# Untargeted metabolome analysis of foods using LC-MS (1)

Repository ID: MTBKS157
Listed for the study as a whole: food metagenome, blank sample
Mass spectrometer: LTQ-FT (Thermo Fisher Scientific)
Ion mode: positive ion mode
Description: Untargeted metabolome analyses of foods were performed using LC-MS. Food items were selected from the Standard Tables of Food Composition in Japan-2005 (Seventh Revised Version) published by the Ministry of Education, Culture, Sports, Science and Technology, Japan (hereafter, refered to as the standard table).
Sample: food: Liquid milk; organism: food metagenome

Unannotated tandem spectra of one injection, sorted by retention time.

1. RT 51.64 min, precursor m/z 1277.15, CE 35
815.5665:13%
838.3942:23%
893.1897:29%
923.8318:30%
930.8247:4%
997.6630:27%
1078.1824:23%
1136.4706:21%
1195.9294:100%
1196.7976:6%
1203.0048:16%
1213.7084:99%
1222.3092:17%
1233.3945:35%
1259.3900:79%
1261.5024:12%

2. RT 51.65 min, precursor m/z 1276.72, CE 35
549.1320:4%
839.9835:9%
865.3232:8%
1009.5470:26%
1095.6647:17%
1151.7660:29%
1192.1040:48%
1193.0842:22%
1231.6603:20%
1237.8240:100%
1247.4810:42%
1257.4497:95%
1259.9546:9%

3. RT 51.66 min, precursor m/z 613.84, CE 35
219.0336:24%
275.9152:81%
473.3820:100%
530.4025:52%
595.3580:64%

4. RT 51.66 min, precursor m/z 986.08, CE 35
495.2625:9%
624.0258:22%
676.4991:7%
731.7130:11%
741.4062:9%
742.8766:8%
786.2716:13%
788.4298:8%
792.0255:31%
846.2823:12%
869.4200:13%
914.0244:22%
918.2163:21%
921.8969:7%
924.4258:11%
930.1367:43%
964.9691:100%
965.9971:18%
967.0078:16%
969.7832:16%
970.5756:15%
971.4338:19%

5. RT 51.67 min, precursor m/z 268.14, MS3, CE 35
212.1019:100%
252.2479:8%

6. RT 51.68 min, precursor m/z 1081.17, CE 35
485.3828:100%
577.3114:21%
656.6353:49%
698.8212:16%
970.5486:12%
1036.8412:27%
1042.7512:32%
1045.6028:49%

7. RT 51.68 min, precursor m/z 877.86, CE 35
450.8963:23%
455.2772:13%
649.2848:6%
650.6574:19%
661.1491:6%
675.9078:12%
703.5675:6%
711.4490:4%
757.0512:4%
767.4689:5%
768.6887:43%
809.6948:4%
816.7182:3%
823.0861:6%
824.8856:32%
829.4073:11%
830.2464:9%
834.4379:74%
839.7269:100%
844.0391:19%
856.7932:74%
864.8564:4%

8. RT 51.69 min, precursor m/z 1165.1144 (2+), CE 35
1049.4712:15%
1105.8678:9%
1265.9695:8%
1348.7502:9%
1835.7699:8%
1861.5919:10%
1877.4475:8%
1924.5619:24%
1941.2933:11%
1942.8425:12%
1943.9846:7%
1945.6754:10%
1961.6736:25%
1965.6115:24%
1979.5792:16%
1985.9689:10%
1988.0453:13%
1988.9075:14%
1990.0662:100%
1992.4017:31%
1993.4358:23%
1995.3988:12%

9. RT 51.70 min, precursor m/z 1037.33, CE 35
489.9793:14%
565.5667:9%
692.5535:20%
721.4749:19%
810.6417:19%
815.7537:13%
906.7338:13%
933.7079:15%
936.6840:100%
937.4105:23%
938.5293:8%
953.8048:9%
1021.0497:74%

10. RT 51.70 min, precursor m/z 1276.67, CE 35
490.8963:10%
684.3792:8%
749.1949:14%
829.5925:10%
907.4138:21%
1020.9800:40%
1024.2412:11%
1044.3232:18%
1105.8906:5%
1125.5707:11%
1152.5273:100%
1176.2831:30%
1183.7917:24%
1211.5044:79%
1238.9723:37%
1239.6909:8%
1246.1794:10%
1257.2229:44%

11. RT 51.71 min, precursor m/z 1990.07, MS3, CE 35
1904.1345:37%
1909.6140:14%
1912.6953:20%
1922.6848:13%
1926.6238:12%
1930.3540:21%
1935.3057:14%
1936.6401:30%
1941.0610:13%
1941.8694:85%
1942.8523:11%
1947.9646:23%
1954.0261:17%
1954.6792:27%
1956.3796:17%
1958.7092:13%
1970.3684:24%
1971.5938:35%
1972.3867:100%
1977.2229:25%
1982.5984:32%
1984.5386:49%

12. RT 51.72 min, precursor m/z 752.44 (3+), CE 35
675.4058:16%
713.1450:100%
907.7488:17%
1012.6174:34%
1013.2498:43%
1069.3878:31%
1927.1825:71%
1945.3855:25%
1947.1410:25%
1948.0579:73%
1950.0027:14%
1951.1902:13%
1954.3146:13%
1957.6501:13%
1961.1691:21%
1969.8282:39%
1972.4158:53%
1981.3683:17%
1988.4261:91%
1989.9059:15%
1995.4576:64%
1998.6866:22%

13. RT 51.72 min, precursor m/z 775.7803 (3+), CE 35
736.9210:26%
943.2241:10%
1048.0717:17%
1104.5276:15%
1823.3534:11%
1913.2042:100%
1926.2013:35%
1934.5121:19%
1937.4412:18%
1950.3802:13%
1952.5121:34%
1958.2157:15%
1961.9060:42%
1979.1315:20%
1980.5667:11%
1985.1228:52%
1987.7987:14%
1988.6296:26%
1989.6788:18%
1992.5636:13%
1997.1912:19%
1999.4465:11%

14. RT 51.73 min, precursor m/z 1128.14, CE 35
501.3552:6%
555.5745:7%
625.3763:6%
648.2857:5%
685.8287:5%
760.6026:5%
795.3995:10%
864.5465:11%
868.7695:16%
899.3156:22%
899.9183:11%
922.7931:5%
924.3860:6%
959.2697:7%
991.9758:10%
1013.1522:32%
1069.4583:100%
1087.0063:5%
1090.7913:54%
1103.1038:16%
1103.7096:85%
1104.4861:7%

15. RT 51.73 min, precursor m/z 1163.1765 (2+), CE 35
865.4604:14%
898.5814:13%
1048.2510:47%
1104.7760:43%
1151.7797:32%
1264.7024:19%
1427.6407:13%
1460.9326:39%
1583.8314:15%
1877.5450:24%
1897.7463:100%
1932.6027:14%
1938.5201:11%
1954.6073:18%
1956.7815:69%
1963.9500:16%
1968.9750:44%
1971.0023:21%
1988.6310:11%
1992.2679:56%
1995.9094:53%
1999.8134:24%

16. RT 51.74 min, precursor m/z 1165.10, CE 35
572.3579:12%
849.0227:10%
865.6589:20%
866.4346:18%
883.0352:10%
898.6250:36%
899.9445:18%
1040.3484:9%
1048.5144:30%
1049.1196:82%
1049.9761:9%
1062.5818:12%
1095.7202:26%
1096.7310:23%
1098.0575:9%
1105.0781:21%
1106.0574:100%
1145.7693:13%
1146.5654:15%
1151.8738:33%
1152.8523:34%
1153.8430:22%

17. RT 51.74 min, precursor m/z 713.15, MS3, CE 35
418.9391:7%
517.8752:36%
537.0347:13%
605.1838:39%
606.2816:31%
624.2541:12%
637.8395:100%

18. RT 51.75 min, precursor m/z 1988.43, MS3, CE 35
1791.5107:27%
1843.7422:17%
1922.9275:8%
1925.0181:13%
1939.5344:20%
1941.9993:100%
1945.1101:12%
1946.8718:14%
1949.7253:80%
1955.6155:25%
1959.8157:20%
1960.9226:18%
1961.7397:61%
1967.5872:17%
1974.8367:49%
1975.5608:26%
1976.9924:23%
1977.6770:13%
1979.4133:60%
1982.4902:14%
1983.5420:8%
1985.3765:8%

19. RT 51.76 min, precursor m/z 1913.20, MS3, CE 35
1756.4434:16%
1806.1790:18%
1812.4998:43%
1820.3809:40%
1831.6472:16%
1842.8752:29%
1847.0039:82%
1852.5237:20%
1857.4741:41%
1863.6592:21%
1867.9980:98%
1870.6201:75%
1877.9570:82%
1886.9143:18%
1887.7104:100%
1890.2693:77%
1895.3894:73%
1898.1809:19%
1903.4229:53%
1905.2512:71%
1906.7903:37%
1909.1091:27%

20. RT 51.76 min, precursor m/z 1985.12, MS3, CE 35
1822.8794:7%
1828.7034:5%
1842.8511:13%
1862.9590:8%
1869.2200:8%
1891.0649:8%
1915.0173:13%
1924.6335:12%
1930.6138:41%
1935.6594:43%
1946.5837:11%
1947.8672:37%
1951.9753:12%
1953.2107:12%
1955.0576:5%
1957.4827:11%
1962.7981:100%
1966.3755:9%
1967.2422:41%
1968.7341:50%
1975.3508:24%
1976.4534:8%

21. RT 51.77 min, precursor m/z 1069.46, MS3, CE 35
421.1352:25%
471.4827:33%
672.8011:17%
683.5834:23%
702.1453:34%
733.6644:28%
736.6624:71%
783.1251:25%
817.4362:20%
844.6790:56%
857.8655:35%
860.6399:60%
861.5325:24%
906.7461:39%
918.5616:100%
924.1572:66%
988.5669:88%
1004.7917:71%
1020.3982:48%
1033.8259:37%
1055.0115:52%
1059.4401:78%

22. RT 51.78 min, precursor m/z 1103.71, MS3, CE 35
316.8255:15%
392.8961:73%
570.4301:37%
696.4421:30%
749.6429:36%
761.6829:95%
794.5788:19%
961.8169:78%
975.6019:100%

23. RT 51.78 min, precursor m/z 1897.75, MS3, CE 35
1559.3131:14%
1741.4711:16%
1748.2816:33%
1768.6083:21%
1791.7220:18%
1808.9229:21%
1809.9156:17%
1826.6307:36%
1827.8730:17%
1829.7793:43%
1833.6676:19%
1847.4727:35%
1859.2505:80%
1861.3943:48%
1867.9950:99%
1873.6633:49%
1883.9630:94%
1885.5609:17%
1886.6803:100%
1888.5154:15%
1891.2860:24%
1892.4172:14%

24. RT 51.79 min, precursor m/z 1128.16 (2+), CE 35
1012.7257:56%
1068.8970:14%
1069.6088:28%
1094.7965:19%
1103.5237:15%
1151.8850:16%
1460.9044:29%
1461.7845:14%
1813.9894:19%
1887.4109:34%
1950.2820:17%
1951.9091:14%
1954.7413:27%
1958.4636:22%
1972.7062:25%
1973.9188:18%
1976.1215:29%
1982.0035:27%
1984.7141:17%
1990.6536:35%
1994.2506:51%
1996.2073:100%

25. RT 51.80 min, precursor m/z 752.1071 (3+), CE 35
713.0192:10%
1012.8215:18%
1069.0442:3%
1890.7528:5%
1891.7771:4%
1901.6405:3%
1904.7479:29%
1906.6656:4%
1944.2418:14%
1966.1428:4%
1968.6761:3%
1970.6307:4%
1974.9026:5%
1975.5741:13%
1976.9939:6%
1980.0609:16%
1980.6791:78%
1983.0929:7%
1985.1832:3%
1987.1068:3%
1994.0680:100%
1995.7844:13%

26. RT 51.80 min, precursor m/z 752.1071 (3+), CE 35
713.0750:39%
907.6081:14%
1012.5087:39%
1069.0166:24%
1932.5535:44%
1941.1783:16%
1943.9998:13%
1945.0427:10%
1948.7770:23%
1953.0621:63%
1972.2142:13%
1972.9962:17%
1975.5409:38%
1979.2517:10%
1980.7208:27%
1982.0380:11%
1983.8876:12%
1986.0199:15%
1986.7350:34%
1995.9147:9%
1998.5665:13%
1999.7224:100%

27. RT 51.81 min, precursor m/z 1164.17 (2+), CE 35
865.4034:33%
898.6035:26%
1048.3907:66%
1094.9548:33%
1104.9440:82%
1151.6282:40%
1152.8591:55%
1265.8818:26%
1460.9252:56%
1461.8965:53%
1584.9716:36%
1857.5618:30%
1871.2058:100%
1874.4938:30%
1886.0984:33%
1965.8634:82%
1966.8191:59%
1972.6471:29%
1975.0353:92%
1992.0990:29%
1996.3049:44%
1998.3849:57%

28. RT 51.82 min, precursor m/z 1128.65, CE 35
441.2931:9%
742.2792:5%
794.4943:14%
795.4442:6%
813.2036:5%
898.6697:26%
907.4215:5%
941.6194:6%
989.3140:5%
990.4801:8%
991.5709:8%
997.9385:15%
999.2938:8%
1012.9037:77%
1013.6449:17%
1061.3185:7%
1069.3987:100%
1070.1316:21%
1094.7354:16%
1095.8433:18%
1103.4377:30%
1104.5117:21%

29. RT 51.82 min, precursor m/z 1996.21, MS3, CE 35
1902.3320:10%
1903.5583:10%
1907.5356:13%
1920.5305:20%
1930.3323:14%
1942.4558:100%
1945.2505:23%
1946.1331:20%
1959.2473:15%
1964.2991:46%
1965.4463:27%
1966.4968:23%
1968.4478:23%
1975.7437:13%
1977.5881:43%
1979.1345:49%
1985.3508:13%
1988.7483:61%
1989.7957:23%
1991.9045:18%
1993.9021:11%
1994.5100:59%

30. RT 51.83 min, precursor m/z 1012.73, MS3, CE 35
292.0610:28%
449.1585:42%
471.3373:10%
512.5449:34%
534.9952:52%
568.4077:19%
584.4507:18%
617.5920:27%
747.8931:24%
750.1459:11%
801.5194:22%
803.5930:20%
821.8102:35%
862.4626:18%
868.5687:10%
914.4186:100%
918.0437:23%
924.1635:19%
928.4563:19%
948.3798:64%
956.1726:16%
990.2305:30%
